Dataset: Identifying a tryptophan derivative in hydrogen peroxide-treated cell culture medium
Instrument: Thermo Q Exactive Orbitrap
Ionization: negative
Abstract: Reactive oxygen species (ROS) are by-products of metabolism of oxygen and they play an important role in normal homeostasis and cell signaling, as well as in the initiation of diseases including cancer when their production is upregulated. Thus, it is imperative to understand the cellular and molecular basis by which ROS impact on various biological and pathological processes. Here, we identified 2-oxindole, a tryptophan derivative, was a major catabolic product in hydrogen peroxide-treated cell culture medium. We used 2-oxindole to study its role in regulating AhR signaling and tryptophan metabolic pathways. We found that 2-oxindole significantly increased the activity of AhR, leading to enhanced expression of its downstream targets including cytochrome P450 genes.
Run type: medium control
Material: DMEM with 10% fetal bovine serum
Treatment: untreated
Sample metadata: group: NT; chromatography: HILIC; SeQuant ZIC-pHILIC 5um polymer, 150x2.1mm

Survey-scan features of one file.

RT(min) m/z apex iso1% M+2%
28.08 93.0178 6.2e4 - -
28.29 93.0178 6.0e4 - -
28.36 93.0178 6.3e4 - -
28.36 174.9541 2.9e4 - -
28.45 93.0179 6.5e4 - -
28.50 91.0290 2.1e4 - -
28.57 98.9657 3.1e4 - -
28.57 91.0056 2.4e4 - -
28.59 174.9542 2.5e4 - -
28.62 114.9353 6.8e4 - -
28.80 93.0179 6.9e4 - -
28.85 114.9353 7.2e4 - -
28.94 91.0055 2.4e4 - -
29.01 94.9967 4.1e4 - -
29.03 83.0240 8.8e4 - -
29.03 107.0352 3.5e4 - -
29.03 174.9541 2.9e4 - -
29.10 93.0178 7.0e4 - -
29.15 114.9354 6.4e4 - -
29.31 174.9541 2.6e4 - -
29.38 93.0178 7.0e4 - -
29.56 93.0178 6.4e4 - -
29.59 98.9657 3.2e4 - -
29.65 114.9367 5.3e4 - -
29.79 161.0454 2.9e4 - -
29.79 157.0498 2.5e4 - -
29.84 95.0239 5.3e4 - -
29.84 161.0462 2.5e4 - -
29.86 91.0290 8.6e4 - -
